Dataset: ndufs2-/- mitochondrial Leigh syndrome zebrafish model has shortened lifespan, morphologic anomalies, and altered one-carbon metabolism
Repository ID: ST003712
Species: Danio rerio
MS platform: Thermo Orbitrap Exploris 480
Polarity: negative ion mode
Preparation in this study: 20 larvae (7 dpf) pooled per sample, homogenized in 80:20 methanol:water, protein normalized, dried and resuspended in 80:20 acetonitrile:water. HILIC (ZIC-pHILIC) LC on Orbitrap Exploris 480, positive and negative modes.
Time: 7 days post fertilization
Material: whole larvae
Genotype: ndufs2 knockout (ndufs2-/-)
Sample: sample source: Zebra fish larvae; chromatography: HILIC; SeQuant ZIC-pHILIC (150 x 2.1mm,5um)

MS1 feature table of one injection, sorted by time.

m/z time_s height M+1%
491.122 381 2.1e5 -
132.057 381 2.0e5 -
168.990 381 1.7e5 -
196.081 382 6.5e5 -
194.069 382 6.5e5 -
232.083 382 5.0e5 -
453.092 382 2.6e5 -
217.004 383 1.9e6 -
210.078 383 1.1e6 -
161.046 383 7.7e5 -
111.020 383 4.2e5 -
347.098 383 4.2e5 -
280.087 383 3.1e5 -
279.080 383 2.3e5 -
298.248 383 1.3e5 -
282.085 385 2.1e6 13
131.035 385 1.8e6 -
151.062 385 1.0e6 -
196.079 385 9.2e5 -
196.060 385 8.5e5 -
203.024 385 4.5e5 -
185.010 385 3.0e5 -
133.051 385 2.6e5 -
1072.324 385 2.2e5 -
155.010 385 2.1e5 -
213.187 385 1.9e5 -
501.147 385 1.5e5 -
253.218 386 6.5e5 -
163.062 386 5.6e5 -
343.127 386 4.4e5 -
271.229 386 2.5e5 -
175.062 386 2.3e5 -
335.135 386 2.3e5 -
513.113 386 2.0e5 -
256.068 386 1.9e5 -
274.062 386 1.8e5 -
351.108 386 1.8e5 -
255.197 386 1.6e5 -
196.095 386 1.6e5 -
234.029 386 1.3e5 -
112.052 388 1.7e6 -
126.020 388 1.3e6 -
341.111 388 9.7e5 -
176.057 388 8.4e5 -
102.020 388 6.4e5 -
191.057 388 5.1e5 -
127.002 388 4.1e5 -
433.108 388 3.8e5 -
104.036 388 3.2e5 -
854.264 388 2.9e5 -
176.047 388 2.5e5 -
309.172 388 2.0e5 -
211.083 388 1.8e5 -
199.171 388 1.7e5 -
105.020 388 1.6e5 -
333.119 388 1.5e5 -
138.020 388 1.3e5 -
203.057 389 1.6e6 -
175.025 389 8.1e5 -
205.036 389 6.8e5 -
666.146 389 6.0e5 -
176.003 389 4.7e5 -
214.049 389 3.7e5 -
199.081 389 2.8e5 -
100.041 389 2.1e5 -
479.166 389 2.0e5 -
108.057 389 1.9e5 -
257.240 389 1.8e5 -
708.131 389 1.7e5 -
318.981 389 1.5e5 -
91.030 389 1.4e5 -
255.133 389 1.3e5 -
124.992 391 2.2e6 -
259.069 391 7.5e5 -
178.063 391 7.0e5 -
651.176 391 5.7e5 -
294.051 391 4.9e5 -
134.073 391 4.7e5 -
278.046 391 4.1e5 -
870.238 391 4.0e5 -
142.051 391 3.9e5 -
322.072 391 3.0e5 -
285.272 391 2.4e5 -
437.118 391 2.4e5 -
692.158 391 2.3e5 -
111.076 391 1.8e5 -
325.185 391 1.7e5 -
267.234 391 1.6e5 -
212.060 391 1.6e5 -
134.029 391 1.3e5 -
150.068 392 6.5e5 -
635.202 392 5.4e5 -
166.055 392 3.5e5 -
93.046 392 1.9e5 -
386.121 392 1.8e5 -
203.020 393 1.3e6 -
165.020 393 1.0e6 -
473.094 393 2.2e5 -
497.139 393 2.1e5 -
489.069 393 1.8e5 -
218.055 395 7.7e5 18
254.032 395 6.6e5 -
168.078 395 2.9e5 -
475.074 395 1.8e5 -
142.999 396 9.8e5 -
201.125 396 5.0e5 -
124.002 396 4.6e5 -
301.141 396 4.1e5 -
370.090 396 4.0e5 -
300.059 396 3.5e5 -
196.081 396 3.1e5 -
256.029 396 2.6e5 -
302.053 396 1.8e5 -
270.006 396 1.5e5 -
257.240 396 1.4e5 -
388.101 398 1.3e6 14
148.052 398 2.6e5 -
316.033 398 2.3e5 -
278.064 398 2.2e5 -
279.234 398 1.9e5 -
228.994 399 2.2e6 -
129.020 399 2.1e6 -
217.004 399 2.0e6 -
184.011 399 1.0e6 7
347.073 399 3.5e5 -
169.099 399 2.0e5 -
166.038 401 4.4e5 -
283.029 401 2.5e5 -
237.092 401 2.0e5 -
208.986 402 1.5e6 -
223.021 402 1.8e5 -
176.982 402 1.4e5 -
173.010 403 1.2e6 -
99.009 403 8.1e5 -
256.060 403 6.4e5 -
144.067 403 3.7e5 -
294.994 403 2.5e5 -
248.151 403 2.0e5 -
185.012 403 1.4e5 -
236.993 403 1.3e5 -
215.033 405 5.1e5 -
343.073 405 2.6e5 -
144.031 406 6.3e5 -
202.027 406 4.7e5 19
126.020 406 3.8e5 -
114.031 406 2.5e5 -
239.041 406 2.3e5 -
174.114 406 1.9e5 -
199.073 406 1.3e5 -
217.004 408 2.2e6 8
220.120 408 1.9e6 11
181.070 408 1.8e6 -
259.131 408 1.3e6 11
116.036 408 1.1e6 6
184.011 408 1.0e6 -
426.110 408 3.7e5 18
147.030 408 3.1e5 -
341.173 408 2.8e5 -
203.104 408 2.7e5 -
158.989 408 2.5e5 -
97.005 408 2.3e5 -
159.078 408 2.1e5 -
365.109 408 1.4e5 -
142.999 409 1.8e6 -
338.074 409 1.4e6 11
165.020 409 1.4e6 -
155.047 409 6.6e5 -
176.057 409 4.0e5 -
203.068 409 3.2e5 -
191.057 409 3.0e5 -
806.871 409 2.8e5 83
258.057 409 1.7e5 -
189.089 409 1.7e5 -
336.058 409 1.2e5 -
254.016 411 1.0e6 -
175.025 411 3.7e5 -
202.049 411 3.2e5 -
218.023 411 2.3e5 -
176.003 411 1.7e5 -
201.114 411 1.6e5 -
399.130 411 1.3e5 -
340.119 411 1.3e5 -
189.041 412 2.0e6 7
262.070 412 9.0e5 15
278.046 412 7.6e5 -
137.036 412 7.4e5 -
383.123 412 6.5e5 13
238.026 412 4.7e5 -
399.097 412 3.8e5 19
272.055 412 3.0e5 -
421.079 412 2.9e5 -
163.041 412 2.9e5 -
182.058 412 2.7e5 -
204.088 412 2.5e5 -
180.070 412 2.3e5 -
254.000 412 1.9e5 -
322.079 412 1.7e5 -
180.070 412 1.7e5 -
284.052 412 1.5e5 -
331.066 412 1.3e5 -
